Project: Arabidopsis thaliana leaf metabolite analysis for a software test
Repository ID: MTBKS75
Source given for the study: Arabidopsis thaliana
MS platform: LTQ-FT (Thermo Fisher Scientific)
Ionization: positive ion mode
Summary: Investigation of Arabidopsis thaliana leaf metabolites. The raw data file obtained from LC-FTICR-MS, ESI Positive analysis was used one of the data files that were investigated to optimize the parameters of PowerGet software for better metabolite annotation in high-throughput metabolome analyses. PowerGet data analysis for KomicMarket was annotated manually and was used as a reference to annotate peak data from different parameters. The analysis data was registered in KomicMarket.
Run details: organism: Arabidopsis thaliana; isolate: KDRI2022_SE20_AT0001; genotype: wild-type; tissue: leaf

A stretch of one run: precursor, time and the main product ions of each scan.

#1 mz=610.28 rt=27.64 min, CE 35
448.14:100 397.17:99 449.13:27 398.20:25 577.21:22 195.17:14 365.20:13 436.15:12 368.15:10 578.21:9

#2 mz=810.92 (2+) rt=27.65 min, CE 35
679.98:100 736.32:98 736.96:83 1164.50:31 666.00:26 787.85:19 1165.52:19 793.54:17 1065.51:16 722.30:15

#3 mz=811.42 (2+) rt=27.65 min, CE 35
736.65:100 680.09:51 737.44:20 680.97:17 788.20:14 666.10:14 1165.54:12 722.69:12 1164.50:11 1065.53:7

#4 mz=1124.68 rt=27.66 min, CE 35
1066.60:100 1065.61:80 1106.65:24 1105.80:21 995.55:7 994.56:7 1038.67:5 1096.60:4 1095.57:3 1037.53:2

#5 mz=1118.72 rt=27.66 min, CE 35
956.08:100 900.53:33 989.67:31 791.55:31 787.82:24 794.16:20 971.30:20 1074.21:19 1100.53:17 459.18:17

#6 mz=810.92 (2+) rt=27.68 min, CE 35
736.50:100 680.10:65 788.19:20 1164.51:19 666.01:16 722.58:16 737.39:9 1165.56:9 793.58:9 1065.43:8

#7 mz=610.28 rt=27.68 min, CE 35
448.20:100 397.20:92 398.23:26 449.20:23 577.15:20 365.16:13 195.16:13 436.17:12 368.19:9 578.18:8

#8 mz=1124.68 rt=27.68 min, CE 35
1066.57:100 1065.57:27 1106.64:24 995.56:7 1105.76:6 1038.57:4 1096.76:3 994.67:3

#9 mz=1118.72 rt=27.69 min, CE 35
938.71:100 1100.30:71 957.50:51 955.51:45 966.11:43 1044.11:38 1098.46:33 956.13:30 1058.31:29 1040.08:27

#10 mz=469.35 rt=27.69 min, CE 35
458.71:100 334.99:52 419.94:51 433.13:46 336.03:44 458.07:43 425.05:26 451.06:18 351.31:18 413.88:17

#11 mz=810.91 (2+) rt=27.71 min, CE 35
736.57:100 680.01:52 1164.57:18 788.08:14 722.51:12 737.41:10 1221.69:9 665.98:9 1165.53:9 793.13:7

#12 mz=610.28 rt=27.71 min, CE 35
448.12:100 397.19:96 398.18:24 449.23:23 577.16:22 436.04:14 195.11:14 368.18:11 365.23:10 578.24:8

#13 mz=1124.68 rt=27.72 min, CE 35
1066.60:100 1065.65:74 1106.59:25 1105.63:17 995.60:7 994.59:6 1038.59:3 1096.68:3 1037.58:3 864.51:3

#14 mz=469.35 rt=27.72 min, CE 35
404.77:100 458.23:96 451.20:94 423.23:49 459.92:48 382.16:41 424.91:41 452.14:40 335.24:38 396.47:30

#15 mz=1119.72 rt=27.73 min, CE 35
1101.23:100 715.45:57 957.52:49 894.02:48 911.36:46 1085.56:43 585.31:28 677.37:24 939.60:24 687.38:24

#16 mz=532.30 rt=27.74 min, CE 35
514.27:100 184.09:43

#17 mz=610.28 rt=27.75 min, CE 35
448.11:100 397.16:94 398.26:28 577.22:27 449.21:25 195.19:16 436.12:14 365.16:12 368.18:10 578.19:9

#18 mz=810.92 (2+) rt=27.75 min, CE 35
736.28:100 737.04:91 679.76:54 680.43:40 1164.57:32 787.98:28 722.62:27 1165.57:17 665.74:15 1065.47:14

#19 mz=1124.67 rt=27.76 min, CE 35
1066.58:100 1065.67:64 1106.61:23 1105.63:13 995.56:7 994.62:5 1038.61:4 1096.65:3 864.47:2 1037.57:2

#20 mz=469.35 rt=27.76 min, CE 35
425.22:100 458.18:96 453.98:51 458.99:48 451.23:46 405.21:37 423.00:31 419.66:28 431.46:27 395.77:27

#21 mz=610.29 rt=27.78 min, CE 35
448.18:100 397.22:99 398.28:27 449.19:25 577.21:23 436.11:16 195.13:14 365.12:12 368.07:12 578.22:9

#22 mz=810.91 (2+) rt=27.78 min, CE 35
736.52:100 679.96:56 1164.49:20 722.64:17 787.98:16 666.01:14 1165.52:10 793.20:9 1065.41:8 737.37:8

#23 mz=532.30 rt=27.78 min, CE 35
514.33:100 184.21:46 489.19:2

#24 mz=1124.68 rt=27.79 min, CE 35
1066.62:100 1106.67:24 1065.81:21 995.55:7 1106.04:6 1096.46:4 1038.56:4

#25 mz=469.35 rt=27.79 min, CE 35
458.23:100 451.19:40 419.89:39 425.25:36 424.61:24 433.41:21 409.42:19 420.59:17 453.77:16 289.15:16

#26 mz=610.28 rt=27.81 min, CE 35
397.20:100 448.16:98 449.12:26 398.20:25 577.16:25 195.12:16 436.13:14 365.20:12 368.15:10 578.22:9

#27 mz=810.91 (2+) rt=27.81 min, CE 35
736.61:100 679.98:52 1164.46:18 666.11:17 788.04:13 1165.42:10 722.55:10 793.21:7 1221.50:7 1065.39:6

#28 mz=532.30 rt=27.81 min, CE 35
514.26:100 184.20:48 489.31:7 349.35:3 470.92:2 488.25:2

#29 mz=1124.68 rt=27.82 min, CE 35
1066.59:100 1065.65:38 1106.67:25 1105.74:10 995.58:7 1096.60:4 1038.60:4 994.58:3 864.60:2

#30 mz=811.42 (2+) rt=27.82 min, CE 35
737.01:100 680.20:56 736.39:37 1165.54:19 788.22:19 722.90:18 666.15:15 793.52:12 1164.55:12 680.92:11

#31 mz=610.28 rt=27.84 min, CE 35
448.14:100 397.18:94 449.16:28 398.28:26 577.16:23 195.10:15 436.15:15 365.21:11 578.28:10 368.22:9

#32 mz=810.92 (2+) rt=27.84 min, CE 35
736.54:100 679.97:56 1164.48:19 788.03:17 666.03:16 737.36:11 722.59:11 1165.57:10 793.56:9 680.86:8

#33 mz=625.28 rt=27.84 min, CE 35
608.23:100 381.23:45 607.24:43 413.16:30 396.09:13 395.18:7 593.28:6 397.29:4 214.19:3 195.10:3

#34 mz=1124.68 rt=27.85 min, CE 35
1066.58:100 1065.54:76 1106.59:25 1105.61:19 995.54:7 994.58:6 1038.58:4 1096.60:3 1095.62:3 1037.63:3

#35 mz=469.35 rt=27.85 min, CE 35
425.30:100 424.64:34 419.87:32 458.43:28 451.25:26 334.92:25 335.84:24 453.54:22 409.04:21 433.09:18

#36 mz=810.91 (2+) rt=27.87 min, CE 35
736.52:100 680.01:49 665.92:15 1164.42:15 787.80:13 1065.49:11 788.53:11 722.37:11 793.06:9 1165.49:8

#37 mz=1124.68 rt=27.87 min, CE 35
1066.57:100 1065.53:46 1106.65:23 1105.74:12 995.66:7 1038.54:4 994.55:4 1096.72:3

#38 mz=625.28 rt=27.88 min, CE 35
608.23:100 607.25:40 381.15:38 413.22:28 396.16:11 395.34:7 593.27:5 397.17:5 448.15:3 214.12:3

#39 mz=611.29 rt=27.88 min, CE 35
398.23:100 449.18:96 397.27:46 448.21:46 578.23:32 399.17:16 450.20:15 195.15:14 366.22:12 437.15:12

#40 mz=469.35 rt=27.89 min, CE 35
425.16:100 335.93:32 451.30:27 388.47:24 443.68:24 452.29:22 441.85:20 423.28:19 457.42:16 433.23:13

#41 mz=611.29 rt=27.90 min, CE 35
449.18:100 398.20:98 448.27:54 397.21:43 578.16:34 450.19:17 399.17:14 437.12:13 195.13:13 366.22:12

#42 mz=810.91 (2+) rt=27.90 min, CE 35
736.31:100 736.93:88 680.01:85 1164.51:30 666.06:22 787.83:16 722.33:15 1165.58:15 793.19:15 788.52:14

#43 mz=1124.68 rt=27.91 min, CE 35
1066.57:100 1065.75:27 1106.60:24 995.55:8 1096.60:5 1038.61:4 1105.74:4 864.45:4 994.50:2 1067.59:2

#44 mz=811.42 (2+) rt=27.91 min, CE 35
736.62:100 680.52:39 679.80:25 788.16:19 737.44:18 1165.53:13 1164.51:12 666.42:12 793.48:9 723.07:9

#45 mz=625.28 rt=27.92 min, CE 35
608.32:100 607.23:81 381.25:49 413.22:45 395.20:12 396.25:11 593.23:9 450.22:5 412.52:5 397.28:4

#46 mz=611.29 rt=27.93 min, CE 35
398.23:100 449.17:94 397.21:45 448.23:43 450.19:32 578.18:28 399.31:24 366.17:12 437.17:12 195.14:12

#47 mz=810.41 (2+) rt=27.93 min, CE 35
736.30:100 736.93:79 679.74:50 680.44:45 1164.47:30 788.04:30 722.55:28 1165.53:15 665.75:15 666.45:12

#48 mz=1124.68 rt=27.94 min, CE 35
1066.62:100 1065.60:32 1106.64:24 1105.76:8 995.58:6 1038.62:4 1096.59:3 994.64:3 864.48:2 1062.72:2

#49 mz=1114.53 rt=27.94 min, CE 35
952.31:100 805.30:77 967.26:14 787.35:13 916.30:13 934.28:11 877.43:7 823.28:5 769.36:4 1039.40:4

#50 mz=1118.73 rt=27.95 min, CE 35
956.40:100 809.42:55 808.41:40 955.52:31 807.35:20 954.42:19 1043.34:10 791.47:9 919.45:9 971.40:9

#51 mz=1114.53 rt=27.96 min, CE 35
952.26:100 805.36:76 967.33:14 934.34:13 916.30:13 787.38:11 877.33:8 823.23:6 1039.39:4 769.34:3

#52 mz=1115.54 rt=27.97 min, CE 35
953.30:100 806.46:65 952.33:33 805.30:30 968.30:13 935.38:12 788.31:11 917.34:9 878.43:7 824.19:5

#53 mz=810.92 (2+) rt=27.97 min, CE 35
736.54:100 680.07:55 1164.50:19 722.53:13 788.46:13 793.12:10 1065.44:10 1221.51:10 1165.49:9 737.37:8

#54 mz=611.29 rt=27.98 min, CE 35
449.18:100 398.22:92 397.23:45 448.20:42 450.27:34 399.24:29 578.24:26 579.20:15 437.13:14 366.14:13

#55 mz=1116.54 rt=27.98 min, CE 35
953.34:100 954.30:92 806.35:73 807.36:62 952.54:25 805.32:22 969.38:14 936.42:12 968.31:12 935.38:12

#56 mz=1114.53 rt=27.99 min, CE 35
952.30:100 805.36:80 787.39:13 967.39:12 934.28:11 916.46:10 877.44:8 823.17:4 1078.36:4 769.38:3

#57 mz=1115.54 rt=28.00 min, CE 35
953.32:100 806.31:75 952.44:37 805.28:25 968.43:15 935.39:14 917.30:13 788.38:11 878.48:6 1079.30:5

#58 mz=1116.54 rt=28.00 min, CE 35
954.33:100 953.39:69 807.34:63 806.38:56 952.59:23 805.37:20 936.30:12 969.37:12 918.39:11 968.29:11

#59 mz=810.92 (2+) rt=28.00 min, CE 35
736.53:100 680.04:55 788.03:18 1164.46:18 666.00:17 722.61:12 737.49:10 1165.50:10 793.17:9 1221.51:9

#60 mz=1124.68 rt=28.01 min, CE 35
1066.50:100 1106.55:23 995.58:7 1038.53:4 1096.65:3 864.44:2

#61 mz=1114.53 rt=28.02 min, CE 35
952.41:100 805.40:87 967.38:14 916.28:14 934.31:13 951.80:13 787.33:11 877.34:10 1039.35:4 1078.19:4

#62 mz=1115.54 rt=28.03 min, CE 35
953.30:100 806.36:71 952.30:28 805.34:28 935.42:14 968.37:13 917.32:12 788.43:11 878.38:6 967.26:4

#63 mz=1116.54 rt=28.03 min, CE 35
954.31:100 807.45:61 953.54:31 806.46:31 936.15:16 918.34:13 969.41:12 789.44:11 805.39:9 952.44:8

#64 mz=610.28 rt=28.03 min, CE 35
448.20:100 397.20:93 449.21:22 398.25:21 577.23:21 195.13:13 365.18:12 436.20:10 368.16:10 578.30:9

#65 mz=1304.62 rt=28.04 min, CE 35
980.31:100 1142.42:96 833.38:55 815.33:12 962.41:12 995.33:11 944.23:10 1141.81:6 851.19:5 1124.35:4

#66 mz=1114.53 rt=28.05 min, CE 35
952.25:100 805.35:77 967.38:14 934.38:13 916.30:11 787.35:10 877.37:7 823.21:4 1096.48:3 1039.39:3

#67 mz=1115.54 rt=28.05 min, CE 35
953.31:100 806.33:75 952.46:30 805.30:29 917.29:15 935.18:14 968.36:13 788.36:10 878.39:5 967.29:5

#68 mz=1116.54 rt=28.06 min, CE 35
954.30:100 807.43:69 953.47:40 806.42:30 805.44:14 918.37:14 969.41:13 789.41:12 936.42:10 952.43:9

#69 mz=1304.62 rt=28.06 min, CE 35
1142.32:100 980.28:97 833.36:56 995.37:13 962.40:11 815.34:9 944.31:7 851.36:5 1157.20:5 905.43:4

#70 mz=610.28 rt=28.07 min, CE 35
397.20:100 448.15:100 449.13:37 398.25:31 577.22:22 195.07:16 436.15:14 578.28:13 368.08:12 365.18:12

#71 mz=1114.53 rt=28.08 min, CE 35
952.26:100 805.30:75 787.35:14 967.35:13 916.31:10 934.35:9 877.44:6 769.29:4 1096.40:4 823.19:3

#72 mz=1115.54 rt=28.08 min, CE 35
953.31:100 806.39:66 805.47:41 952.45:39 788.44:13 935.39:12 968.45:11 917.27:8 787.46:7 878.51:6

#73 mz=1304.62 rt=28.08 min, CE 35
980.38:100 1142.30:90 833.42:53 995.43:11 815.44:8 962.32:8 944.34:8 1013.26:5 1124.47:4 851.22:4

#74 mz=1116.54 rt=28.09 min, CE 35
954.32:100 953.37:68 807.39:59 806.33:52 805.33:17 952.51:16 969.34:13 918.32:11 789.43:11 968.30:10

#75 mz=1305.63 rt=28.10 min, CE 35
981.31:100 1143.25:96 980.29:91 1142.29:89 833.36:48 834.47:47 995.29:15 996.35:14 962.35:8 1125.38:8

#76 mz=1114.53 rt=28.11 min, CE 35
952.33:100 805.31:72 787.36:17 916.27:13 967.37:12 934.34:12 877.39:7 823.30:6 769.40:5 1078.19:3

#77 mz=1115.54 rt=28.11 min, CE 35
953.42:100 806.33:64 952.48:28 805.32:19 788.30:14 968.30:12 935.43:9 878.49:9 917.41:9 787.24:5

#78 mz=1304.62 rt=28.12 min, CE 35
1142.33:100 980.30:96 833.40:49 995.37:14 962.30:11 815.35:10 944.34:8 1124.30:6 881.39:5 905.47:5

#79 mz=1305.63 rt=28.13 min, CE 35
1143.33:100 981.33:90 980.42:53 834.38:47 1142.42:38 833.33:28 996.25:17 945.47:8 815.45:8 963.39:8

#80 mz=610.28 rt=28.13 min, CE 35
448.19:100 397.20:97 398.28:27 449.27:26 577.23:24 436.08:15 195.12:13 365.23:13 578.23:10 368.18:9

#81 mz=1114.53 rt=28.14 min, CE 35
952.21:100 805.31:66 787.35:20 967.35:13 934.31:12 916.27:12 769.34:11 877.34:6 823.24:5 1039.38:3

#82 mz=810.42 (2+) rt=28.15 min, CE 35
736.30:100 736.94:69 679.78:45 680.45:36 1164.54:29 788.09:26 722.37:14 1165.52:13 1221.50:12 1065.48:12

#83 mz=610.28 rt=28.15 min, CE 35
397.21:100 448.19:99 398.23:25 449.19:24 577.23:23 436.16:15 195.13:15 365.19:12 368.15:12 578.27:9

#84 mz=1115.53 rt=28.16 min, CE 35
953.30:100 806.35:67 952.44:44 805.37:28 788.41:23 917.41:12 935.32:12 968.32:10 770.41:10 787.29:8

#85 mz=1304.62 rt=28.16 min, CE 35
980.34:100 1142.41:88 833.36:47 995.37:16 815.37:11 1141.80:10 962.37:9 944.35:8 797.41:7 851.44:6

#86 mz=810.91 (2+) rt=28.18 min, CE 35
736.51:100 679.83:36 680.44:29 1164.48:21 788.05:17 722.56:16 1165.54:10 666.50:10 737.38:9 793.13:9

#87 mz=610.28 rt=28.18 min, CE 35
448.12:100 397.21:95 398.21:27 449.25:24 577.22:24 436.03:14 195.10:12 365.20:11 368.10:10 578.20:8

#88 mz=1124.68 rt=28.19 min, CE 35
1066.55:100 1065.59:33 1106.59:25 1105.57:7 995.62:7 1096.51:4 994.54:4 1038.64:4 1062.70:2

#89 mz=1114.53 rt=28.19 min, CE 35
952.30:100 805.33:59 787.34:21 769.33:13 934.25:12 916.28:10 967.37:10 877.39:7 823.37:6 1039.42:4

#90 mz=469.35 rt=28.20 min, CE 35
335.96:100 334.95:79 318.21:26 451.03:23 434.01:21 317.54:16 231.07:16 425.34:9 458.22:8 316.40:8

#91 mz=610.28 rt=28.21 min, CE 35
448.19:100 397.21:92 398.22:24 577.19:22 449.26:21 436.14:13 195.10:13 368.12:11 365.15:10 578.20:9

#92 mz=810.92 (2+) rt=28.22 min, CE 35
736.52:100 679.78:35 788.02:19 680.44:18 1164.48:16 722.56:13 793.32:10 737.39:8 1065.41:8 665.80:8

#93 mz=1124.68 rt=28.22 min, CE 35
1066.60:100 1065.62:67 1106.63:24 1105.63:15 995.56:8 1038.62:5 994.54:4 1096.74:3 1037.55:2 864.57:2

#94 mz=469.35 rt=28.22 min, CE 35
336.10:100 335.13:69 334.50:30 425.18:27 316.96:24 451.04:18 230.95:17 318.06:13 365.65:12 452.18:11

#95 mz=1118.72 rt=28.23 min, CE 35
956.38:100 955.45:63 1100.50:24 616.35:21 971.47:19 1084.50:19 794.30:17 809.35:15 807.71:13 808.69:12

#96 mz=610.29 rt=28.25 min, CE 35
448.16:100 397.21:97 577.20:21 398.21:21 449.21:21 436.09:14 195.09:14 365.19:13 368.19:10 578.14:7

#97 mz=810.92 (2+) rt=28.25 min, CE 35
736.27:100 736.94:77 679.77:54 680.43:37 788.06:30 1164.53:28 722.52:20 1165.61:19 1065.43:15 665.79:15

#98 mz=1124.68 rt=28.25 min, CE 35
1066.57:100 1065.54:62 1106.62:25 1105.58:16 995.66:7 994.60:6 1038.57:4 1096.66:4 1037.58:3 864.56:2

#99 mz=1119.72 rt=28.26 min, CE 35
1101.40:100 957.42:88 941.19:54 1037.69:28 987.31:28 919.55:25 975.02:25 888.89:25 1112.29:24 917.22:24

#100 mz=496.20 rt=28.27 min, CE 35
316.77:100 334.96:83 231.10:40 212.82:25 334.25:12 230.40:9 351.91:6 315.60:5 478.70:5 248.03:4

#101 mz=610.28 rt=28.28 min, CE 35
448.19:100 397.17:97 449.18:22 577.18:22 398.21:22 195.11:14 436.08:14 365.16:11 368.14:10 236.11:8

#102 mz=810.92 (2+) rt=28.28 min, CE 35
736.48:100 680.00:58 722.51:18 1164.53:18 665.91:15 737.44:15 787.86:11 1165.55:11 788.47:9 1221.45:8

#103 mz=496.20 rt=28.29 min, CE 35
334.93:100 316.87:96 230.98:53 212.90:30 316.21:16 334.22:7 299.10:6 487.10:5 478.06:4 352.01:4

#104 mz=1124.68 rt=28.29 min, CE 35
1066.60:100 1065.60:61 1106.62:27 1105.66:15 994.73:6 995.57:5 1096.65:5 1038.71:4 1037.58:2 1095.61:2

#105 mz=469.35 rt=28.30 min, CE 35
335.00:100 451.23:71 441.29:67 396.38:64 442.23:62 336.04:59 388.81:58 318.12:41 424.98:40 452.18:35

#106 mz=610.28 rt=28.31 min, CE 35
448.19:100 397.18:89 398.19:32 449.21:29 577.21:20 195.13:15 436.11:12 365.16:12 578.26:10 368.20:9

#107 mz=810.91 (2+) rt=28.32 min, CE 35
736.51:100 679.99:54 1164.52:18 722.54:17 787.79:11 788.40:10 1165.57:10 793.10:8 665.76:8 1221.48:8

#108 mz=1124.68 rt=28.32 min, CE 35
1066.60:100 1065.56:33 1106.67:23 1105.88:11 995.66:6 1096.58:4 1038.64:4 994.59:4 1062.56:2

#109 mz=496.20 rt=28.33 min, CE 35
334.90:100 316.87:78 231.12:43 316.23:24 213.16:19 230.49:16 212.44:9 298.95:6 351.98:4 487.26:3

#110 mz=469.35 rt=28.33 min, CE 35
388.82:100 451.09:77 425.33:64 315.61:52 437.65:48 360.77:47 459.95:45 336.27:41 366.20:40 335.65:36

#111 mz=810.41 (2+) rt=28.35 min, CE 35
736.52:100 679.99:56 1164.43:16 666.06:15 722.56:13 787.81:12 1165.53:12 788.51:10 793.34:8 1221.48:7

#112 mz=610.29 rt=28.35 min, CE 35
448.21:100 397.24:96 398.21:26 577.20:25 449.18:22 436.12:15 195.14:14 368.12:12 365.13:12 578.27:9

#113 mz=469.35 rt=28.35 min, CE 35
451.35:100 452.37:53 425.32:53 334.93:50 423.42:35 441.01:35 397.18:34 410.71:31 443.61:24 379.26:24

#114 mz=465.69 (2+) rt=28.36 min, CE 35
624.17:100 623.20:90 606.16:75 308.05:32 306.98:31 232.02:19 288.89:15 607.24:13 179.04:9 202.02:7

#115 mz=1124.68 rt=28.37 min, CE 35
1066.61:100 1065.58:38 1106.72:22 1105.74:10 995.69:6 1038.55:4 994.63:3 1096.62:3

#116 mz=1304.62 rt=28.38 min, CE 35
980.33:100 1142.26:93 833.31:57 995.31:11 815.41:10 962.26:9 944.30:6 851.39:6 1013.26:5 905.43:5

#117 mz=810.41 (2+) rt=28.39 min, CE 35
736.54:100 679.98:50 1164.45:16 722.50:16 666.11:15 787.77:13 793.15:10 1165.52:10 1221.61:10 788.51:9

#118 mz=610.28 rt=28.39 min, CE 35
448.15:100 397.21:91 398.18:30 449.25:29 577.20:23 195.19:16 436.15:13 365.20:12 368.11:11 578.23:10
